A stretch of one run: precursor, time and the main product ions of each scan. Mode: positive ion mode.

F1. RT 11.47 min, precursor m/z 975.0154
226.954 (I=29) 294.942 (I=11) 362.929 (I=22) 363.930 (I=8) 430.914 (I=20) 431.920 (I=11) 483.051 (I=8) 494.565 (I=100) 495.574 (I=57) 498.900 (I=15) 566.889 (I=7) 634.876 (I=13) 838.841 (I=10) 940.833 (I=7)

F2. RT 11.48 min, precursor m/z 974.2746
158.967 (I=11) 226.951 (I=50) 294.938 (I=14) 362.927 (I=14) 430.911 (I=20) 438.508 (I=8) 494.565 (I=100) 495.566 (I=27) 496.572 (I=18) 575.372 (I=7) 702.855 (I=21) 770.855 (I=12) 838.837 (I=12) 969.844 (I=7)

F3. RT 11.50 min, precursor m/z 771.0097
158.961 (I=39) 226.950 (I=100) 292.961 (I=8) 294.948 (I=9) 320.857 (I=13) 329.193 (I=10) 362.920 (I=16) 365.339 (I=8) 430.911 (I=33) 498.899 (I=41) 531.360 (I=9) 566.883 (I=17) 634.888 (I=10) 702.871 (I=11)

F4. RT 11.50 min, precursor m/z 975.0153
158.965 (I=13) 226.949 (I=21) 336.927 (I=7) 362.930 (I=14) 363.932 (I=7) 430.913 (I=36) 494.566 (I=100) 495.569 (I=37) 496.576 (I=7) 498.899 (I=10) 566.881 (I=8) 634.881 (I=7) 702.845 (I=6) 838.846 (I=18)

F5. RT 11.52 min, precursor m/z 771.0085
65.901 (I=8) 158.963 (I=48) 226.950 (I=100) 294.943 (I=13) 362.925 (I=41) 430.911 (I=46) 498.902 (I=44) 499.901 (I=15) 562.393 (I=10) 566.882 (I=23) 634.878 (I=17) 702.863 (I=20) 712.686 (I=9) 759.902 (I=10)

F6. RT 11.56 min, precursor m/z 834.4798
158.962 (I=15) 226.951 (I=100) 230.146 (I=11) 294.940 (I=30) 362.926 (I=59) 420.888 (I=15) 430.916 (I=30) 498.897 (I=29) 566.892 (I=23) 634.875 (I=16) 656.953 (I=12) 702.857 (I=42) 832.491 (I=11) 832.866 (I=12)

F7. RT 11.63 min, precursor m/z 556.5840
226.951 (I=54) 254.280 (I=38) 288.293 (I=42) 298.184 (I=36) 352.890 (I=49) 516.507 (I=58) 517.507 (I=48) 553.377 (I=63) 553.617 (I=53) 553.868 (I=47) 553.996 (I=42) 554.372 (I=73) 554.416 (I=66) 554.870 (I=100)

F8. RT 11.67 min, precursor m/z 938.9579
146.116 (I=11) 158.963 (I=12) 219.164 (I=10) 226.950 (I=100) 228.957 (I=15) 299.894 (I=10) 301.216 (I=13) 362.927 (I=40) 381.106 (I=10) 430.918 (I=16) 433.026 (I=11) 443.321 (I=10) 514.264 (I=10) 634.878 (I=14)

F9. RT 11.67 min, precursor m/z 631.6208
158.962 (I=48) 226.952 (I=98) 256.924 (I=14) 362.926 (I=100) 393.744 (I=10) 430.912 (I=63) 431.922 (I=20) 493.126 (I=13) 498.903 (I=28) 525.385 (I=10) 566.884 (I=15) 628.396 (I=10) 628.913 (I=11) 629.903 (I=12)

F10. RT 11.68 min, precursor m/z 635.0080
158.963 (I=52) 226.951 (I=100) 282.324 (I=10) 362.925 (I=81) 430.915 (I=64) 431.909 (I=13) 498.903 (I=14) 499.902 (I=10) 566.897 (I=13) 631.487 (I=44) 631.560 (I=9) 632.492 (I=31) 633.423 (I=20) 633.496 (I=19)

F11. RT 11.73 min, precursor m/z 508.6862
226.953 (I=100) 248.124 (I=30) 290.816 (I=29) 304.894 (I=48) 310.341 (I=28) 409.904 (I=31) 439.149 (I=45) 440.151 (I=53) 472.084 (I=33) 494.460 (I=31) 505.301 (I=30) 505.901 (I=38) 506.515 (I=39) 506.562 (I=100)

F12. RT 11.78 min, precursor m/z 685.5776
189.042 (I=31) 226.949 (I=100) 231.071 (I=35) 250.113 (I=33) 336.928 (I=43) 432.343 (I=38) 486.407 (I=36) 578.886 (I=33) 587.366 (I=36) 617.238 (I=33) 630.408 (I=32) 682.633 (I=33) 683.423 (I=77) 683.642 (I=32)

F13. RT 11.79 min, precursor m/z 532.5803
158.965 (I=13) 159.965 (I=12) 197.131 (I=13) 226.951 (I=100) 295.949 (I=17) 347.113 (I=14) 362.921 (I=12) 408.777 (I=12) 428.220 (I=16) 430.907 (I=16) 468.788 (I=13) 529.339 (I=13) 530.414 (I=12) 530.527 (I=34)

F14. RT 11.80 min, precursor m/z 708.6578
226.948 (I=21) 383.145 (I=13) 439.202 (I=35) 495.264 (I=100) 496.268 (I=51) 497.270 (I=19) 551.329 (I=69) 552.330 (I=41) 553.345 (I=13) 607.394 (I=15) 608.395 (I=23) 663.455 (I=75) 664.457 (I=20) 665.453 (I=16)

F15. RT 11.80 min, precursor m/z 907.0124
158.964 (I=15) 226.952 (I=100) 294.937 (I=10) 362.927 (I=23) 430.915 (I=9) 498.899 (I=8) 566.887 (I=10) 634.876 (I=15) 635.882 (I=8) 695.087 (I=7) 702.870 (I=16) 770.850 (I=17) 903.556 (I=9) 904.568 (I=12)

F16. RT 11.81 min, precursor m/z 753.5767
170.109 (I=9) 226.951 (I=38) 246.107 (I=9) 298.226 (I=10) 418.794 (I=9) 685.438 (I=100) 686.438 (I=71) 687.438 (I=32) 694.348 (I=10) 709.385 (I=39) 710.389 (I=30) 711.375 (I=28) 712.382 (I=19) 744.846 (I=10)

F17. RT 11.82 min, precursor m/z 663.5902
226.950 (I=49) 362.927 (I=31) 383.139 (I=16) 384.145 (I=14) 430.911 (I=19) 439.198 (I=51) 440.205 (I=28) 495.264 (I=100) 496.271 (I=28) 551.332 (I=33) 552.333 (I=13) 607.387 (I=36) 609.386 (I=13) 660.498 (I=14)

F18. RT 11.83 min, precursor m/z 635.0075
61.076 (I=11) 158.965 (I=62) 159.972 (I=11) 226.951 (I=85) 362.924 (I=100) 363.926 (I=13) 430.915 (I=45) 431.919 (I=17) 459.231 (I=10) 482.532 (I=11) 498.898 (I=15) 631.483 (I=11) 632.512 (I=17) 633.423 (I=23)

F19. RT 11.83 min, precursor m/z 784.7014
118.124 (I=11) 122.095 (I=100) 123.092 (I=32) 124.086 (I=21) 226.952 (I=11) 273.216 (I=8) 430.914 (I=16) 551.326 (I=8) 590.480 (I=7) 663.450 (I=14) 685.433 (I=31) 686.436 (I=22) 702.182 (I=9) 747.033 (I=9)

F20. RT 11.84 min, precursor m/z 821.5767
161.105 (I=6) 209.024 (I=7) 213.118 (I=7) 226.950 (I=10) 362.929 (I=6) 430.908 (I=7) 683.479 (I=9) 683.521 (I=8) 684.483 (I=9) 685.434 (I=100) 686.438 (I=44) 686.527 (I=6) 687.443 (I=9) 818.774 (I=6)

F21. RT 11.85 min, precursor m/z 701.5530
158.964 (I=17) 226.950 (I=100) 353.163 (I=11) 362.924 (I=24) 430.913 (I=47) 498.901 (I=11) 566.887 (I=13) 577.876 (I=9) 631.429 (I=14) 685.413 (I=13) 698.476 (I=29) 698.982 (I=17) 699.481 (I=16) 699.987 (I=14)

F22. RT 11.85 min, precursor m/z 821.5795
161.104 (I=13) 163.125 (I=14) 219.818 (I=8) 226.952 (I=23) 245.150 (I=7) 430.914 (I=13) 631.434 (I=10) 683.484 (I=22) 684.487 (I=11) 685.436 (I=100) 686.432 (I=50) 687.434 (I=9) 703.472 (I=8) 808.519 (I=8)

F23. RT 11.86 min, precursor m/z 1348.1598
683.483 (I=10) 684.494 (I=7) 685.435 (I=100) 686.436 (I=39) 687.445 (I=13)

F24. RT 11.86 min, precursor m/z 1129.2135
158.963 (I=5) 226.950 (I=7) 243.943 (I=4) 412.717 (I=4) 430.954 (I=6) 437.231 (I=4) 447.921 (I=5) 466.535 (I=100) 467.536 (I=32) 468.544 (I=12) 469.944 (I=4) 566.899 (I=5) 685.436 (I=6) 686.438 (I=5)

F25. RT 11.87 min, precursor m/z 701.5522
158.963 (I=29) 226.951 (I=100) 227.951 (I=19) 294.935 (I=12) 362.927 (I=53) 412.862 (I=10) 430.913 (I=99) 498.899 (I=23) 566.885 (I=21) 681.474 (I=12) 685.423 (I=13) 698.485 (I=11) 698.982 (I=19) 699.480 (I=17)

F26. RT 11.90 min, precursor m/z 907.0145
226.951 (I=100) 362.926 (I=11) 430.918 (I=16) 460.228 (I=14) 465.388 (I=19) 519.240 (I=17) 520.250 (I=25) 634.883 (I=16) 635.285 (I=11) 685.434 (I=17) 702.864 (I=15) 770.853 (I=19) 903.567 (I=18) 904.563 (I=24)

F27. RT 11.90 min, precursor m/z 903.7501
226.950 (I=100) 294.940 (I=15) 362.927 (I=22) 460.224 (I=14) 465.389 (I=15) 519.235 (I=20) 520.243 (I=49) 521.242 (I=16) 566.885 (I=19) 606.282 (I=15) 634.872 (I=32) 635.290 (I=23) 702.863 (I=31) 770.848 (I=25)

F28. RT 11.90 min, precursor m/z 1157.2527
224.945 (I=6) 226.952 (I=15) 301.236 (I=6) 352.897 (I=5) 430.922 (I=8) 431.921 (I=6) 494.566 (I=100) 495.571 (I=48) 496.568 (I=8) 498.901 (I=13) 634.873 (I=7) 686.453 (I=6) 1072.697 (I=6) 1154.865 (I=7)

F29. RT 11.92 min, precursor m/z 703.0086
158.963 (I=30) 226.951 (I=100) 294.938 (I=23) 362.927 (I=30) 430.913 (I=82) 431.949 (I=8) 439.201 (I=13) 468.801 (I=8) 495.270 (I=10) 498.902 (I=36) 551.335 (I=17) 566.890 (I=18) 663.449 (I=24) 701.406 (I=37)

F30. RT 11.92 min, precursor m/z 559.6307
158.960 (I=48) 216.924 (I=53) 226.953 (I=64) 287.113 (I=46) 352.905 (I=50) 353.896 (I=41) 362.933 (I=40) 425.142 (I=58) 516.320 (I=45) 530.302 (I=47) 556.337 (I=47) 556.467 (I=94) 556.797 (I=40) 557.471 (I=100)

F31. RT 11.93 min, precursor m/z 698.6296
216.931 (I=9) 226.951 (I=100) 259.091 (I=9) 273.167 (I=10) 294.943 (I=11) 362.925 (I=33) 366.908 (I=13) 422.880 (I=13) 430.913 (I=55) 498.897 (I=20) 566.893 (I=28) 629.467 (I=18) 634.872 (I=21) 656.924 (I=11)

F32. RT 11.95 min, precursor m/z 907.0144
158.963 (I=22) 226.950 (I=100) 362.930 (I=21) 430.918 (I=15) 460.224 (I=21) 498.899 (I=19) 520.248 (I=39) 566.885 (I=26) 606.286 (I=18) 634.882 (I=42) 702.861 (I=33) 770.852 (I=15) 903.561 (I=68) 904.567 (I=45)

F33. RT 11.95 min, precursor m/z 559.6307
158.958 (I=37) 223.908 (I=38) 226.966 (I=39) 282.321 (I=41) 305.958 (I=49) 354.101 (I=44) 362.934 (I=73) 393.223 (I=39) 440.160 (I=38) 466.301 (I=53) 493.112 (I=50) 556.470 (I=100) 557.369 (I=52) 557.463 (I=80)

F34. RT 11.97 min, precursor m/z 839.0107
95.084 (I=6) 158.963 (I=13) 226.951 (I=100) 227.953 (I=7) 294.935 (I=5) 362.922 (I=19) 430.914 (I=11) 498.896 (I=8) 566.891 (I=17) 634.871 (I=12) 649.289 (I=6) 702.860 (I=22) 703.861 (I=10) 770.845 (I=13)

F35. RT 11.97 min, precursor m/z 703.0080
158.962 (I=47) 226.951 (I=98) 294.942 (I=11) 362.926 (I=48) 363.929 (I=15) 430.910 (I=100) 431.914 (I=19) 495.259 (I=15) 498.901 (I=64) 551.328 (I=11) 699.477 (I=16) 699.982 (I=13) 701.265 (I=10) 701.399 (I=18)

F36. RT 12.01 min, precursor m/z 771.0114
158.963 (I=20) 221.044 (I=10) 226.952 (I=100) 357.957 (I=10) 362.928 (I=61) 430.914 (I=56) 441.272 (I=16) 453.259 (I=10) 498.902 (I=41) 566.886 (I=42) 628.869 (I=9) 634.885 (I=12) 635.886 (I=11) 701.385 (I=11)

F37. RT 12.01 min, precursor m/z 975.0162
156.980 (I=9) 158.962 (I=17) 226.951 (I=100) 294.940 (I=45) 311.190 (I=9) 362.924 (I=40) 430.912 (I=19) 494.567 (I=11) 498.892 (I=10) 566.891 (I=14) 702.867 (I=11) 770.854 (I=32) 838.839 (I=13) 946.915 (I=9)

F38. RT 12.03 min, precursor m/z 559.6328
120.086 (I=45) 158.968 (I=93) 226.952 (I=100) 261.134 (I=53) 289.897 (I=59) 316.814 (I=44) 354.896 (I=47) 422.876 (I=51) 518.528 (I=47) 524.371 (I=55) 546.041 (I=65) 555.858 (I=47) 556.531 (I=67) 557.519 (I=45)

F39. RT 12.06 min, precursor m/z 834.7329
215.146 (I=7) 226.952 (I=100) 227.950 (I=8) 294.938 (I=14) 294.983 (I=9) 362.925 (I=20) 363.935 (I=7) 430.913 (I=36) 485.655 (I=7) 494.558 (I=8) 498.900 (I=12) 566.887 (I=22) 702.859 (I=27) 770.840 (I=10)

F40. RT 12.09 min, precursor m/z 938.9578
158.965 (I=16) 226.951 (I=100) 362.926 (I=21) 401.947 (I=10) 430.911 (I=32) 433.357 (I=10) 437.180 (I=10) 498.899 (I=13) 566.889 (I=16) 644.245 (I=10) 702.884 (I=12) 770.844 (I=10) 906.816 (I=10) 915.194 (I=10)

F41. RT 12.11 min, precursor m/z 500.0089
158.964 (I=27) 181.854 (I=6) 224.114 (I=7) 226.950 (I=100) 227.966 (I=5) 328.962 (I=6) 362.923 (I=23) 388.852 (I=5) 430.918 (I=6) 432.943 (I=4) 466.319 (I=5) 467.794 (I=6) 496.573 (I=9) 497.306 (I=6)

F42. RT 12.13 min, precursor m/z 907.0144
226.950 (I=100) 362.927 (I=36) 430.914 (I=40) 538.254 (I=21) 566.887 (I=47) 607.256 (I=19) 625.261 (I=18) 634.875 (I=38) 635.886 (I=21) 702.865 (I=65) 770.851 (I=37) 838.838 (I=22) 903.557 (I=34) 904.568 (I=60)

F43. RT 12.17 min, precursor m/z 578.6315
158.964 (I=100) 207.878 (I=31) 226.956 (I=35) 259.100 (I=35) 302.865 (I=33) 372.156 (I=32) 375.899 (I=31) 441.304 (I=36) 447.971 (I=32) 492.546 (I=34) 494.562 (I=34) 514.882 (I=45) 576.379 (I=35) 576.881 (I=32)

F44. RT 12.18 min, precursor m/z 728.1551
226.949 (I=11) 685.435 (I=100) 686.439 (I=62) 687.445 (I=26) 703.430 (I=4) 725.662 (I=5) 726.462 (I=5)

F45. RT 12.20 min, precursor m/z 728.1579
685.434 (I=100) 686.437 (I=52) 687.442 (I=12)

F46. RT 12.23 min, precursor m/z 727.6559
226.951 (I=6) 685.434 (I=100) 686.440 (I=66) 687.439 (I=9) 688.449 (I=5)

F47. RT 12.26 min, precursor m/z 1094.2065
211.888 (I=7) 226.950 (I=18) 339.229 (I=8) 347.061 (I=9) 427.155 (I=8) 430.920 (I=20) 434.336 (I=8) 498.895 (I=9) 533.221 (I=8) 558.487 (I=100) 559.491 (I=72) 560.490 (I=13) 577.485 (I=7) 823.099 (I=8)

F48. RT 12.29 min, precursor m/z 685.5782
200.128 (I=43) 226.950 (I=100) 229.148 (I=39) 324.215 (I=35) 326.900 (I=40) 362.919 (I=69) 379.906 (I=40) 430.913 (I=47) 460.424 (I=35) 471.409 (I=39) 512.352 (I=38) 566.857 (I=35) 580.287 (I=36) 683.427 (I=56)

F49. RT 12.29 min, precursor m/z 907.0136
158.964 (I=33) 226.951 (I=100) 294.935 (I=9) 362.926 (I=43) 363.929 (I=9) 430.922 (I=17) 498.900 (I=20) 538.253 (I=12) 565.240 (I=12) 566.886 (I=12) 634.879 (I=21) 702.871 (I=13) 770.855 (I=25) 904.564 (I=11)

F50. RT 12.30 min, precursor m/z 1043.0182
226.949 (I=100) 228.953 (I=15) 294.951 (I=14) 362.928 (I=37) 430.912 (I=42) 447.978 (I=12) 634.878 (I=15) 770.843 (I=23) 838.843 (I=23) 906.825 (I=19) 907.834 (I=12) 974.808 (I=26) 974.858 (I=14) 1040.300 (I=13)

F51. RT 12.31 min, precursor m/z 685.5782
149.108 (I=23) 226.952 (I=100) 326.896 (I=24) 377.902 (I=25) 388.229 (I=26) 430.931 (I=61) 533.842 (I=24) 574.219 (I=25) 618.743 (I=25) 622.411 (I=23) 682.690 (I=26) 683.434 (I=75) 683.483 (I=59) 683.628 (I=29)

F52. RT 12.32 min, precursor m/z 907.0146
226.950 (I=100) 294.939 (I=12) 362.922 (I=49) 430.912 (I=23) 460.218 (I=12) 498.900 (I=15) 566.886 (I=16) 634.875 (I=21) 661.298 (I=14) 702.869 (I=24) 770.851 (I=25) 838.817 (I=14) 903.563 (I=20) 904.557 (I=16)

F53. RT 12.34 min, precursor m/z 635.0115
158.963 (I=55) 226.950 (I=100) 282.314 (I=11) 294.937 (I=8) 351.370 (I=8) 362.923 (I=61) 430.913 (I=53) 431.918 (I=27) 498.896 (I=25) 565.520 (I=10) 567.883 (I=14) 631.422 (I=9) 633.411 (I=19) 633.497 (I=11)

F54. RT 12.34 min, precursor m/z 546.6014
123.040 (I=17) 158.964 (I=19) 226.943 (I=27) 298.278 (I=24) 341.203 (I=24) 346.694 (I=18) 448.853 (I=20) 487.336 (I=21) 497.971 (I=21) 511.312 (I=21) 512.834 (I=22) 541.484 (I=17) 544.450 (I=17) 544.541 (I=100)

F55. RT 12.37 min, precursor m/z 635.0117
158.962 (I=55) 178.984 (I=8) 226.950 (I=100) 258.275 (I=9) 294.940 (I=13) 333.958 (I=8) 362.925 (I=93) 363.934 (I=10) 430.912 (I=78) 431.916 (I=12) 498.900 (I=25) 566.899 (I=11) 633.417 (I=21) 633.500 (I=17)

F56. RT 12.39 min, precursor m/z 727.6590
158.965 (I=8) 226.950 (I=5) 287.194 (I=4) 592.845 (I=4) 657.361 (I=5) 685.435 (I=100) 686.437 (I=50) 687.441 (I=9) 724.050 (I=5)

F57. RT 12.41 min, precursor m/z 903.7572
158.962 (I=23) 226.951 (I=100) 362.926 (I=42) 430.912 (I=27) 473.231 (I=17) 498.895 (I=14) 515.246 (I=19) 566.895 (I=17) 575.263 (I=42) 576.262 (I=17) 634.880 (I=25) 661.294 (I=34) 662.302 (I=23) 770.858 (I=32)

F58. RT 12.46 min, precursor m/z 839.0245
158.963 (I=14) 226.951 (I=100) 227.957 (I=8) 294.940 (I=13) 362.928 (I=28) 430.910 (I=20) 498.895 (I=17) 566.889 (I=29) 567.880 (I=7) 634.874 (I=16) 702.863 (I=22) 703.877 (I=10) 704.905 (I=6) 770.860 (I=6)

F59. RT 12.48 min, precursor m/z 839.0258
158.964 (I=9) 226.951 (I=100) 227.952 (I=7) 362.924 (I=12) 422.913 (I=5) 430.914 (I=19) 494.574 (I=5) 498.904 (I=13) 566.889 (I=24) 567.893 (I=6) 634.871 (I=16) 702.861 (I=24) 770.855 (I=13) 834.573 (I=7)

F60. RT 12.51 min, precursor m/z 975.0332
226.951 (I=77) 294.939 (I=25) 362.925 (I=60) 430.914 (I=61) 466.533 (I=100) 467.538 (I=52) 498.899 (I=34) 499.901 (I=14) 566.892 (I=35) 702.867 (I=18) 770.854 (I=14) 838.842 (I=66) 906.831 (I=23) 940.823 (I=16)

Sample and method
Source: Cyanobacteria
Instrument: maXis
Preparation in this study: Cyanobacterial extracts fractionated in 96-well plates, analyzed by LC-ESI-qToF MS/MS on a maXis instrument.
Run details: method: LC-ESI-qToF MS/MS, maXis
Dataset: Cyanobacteria
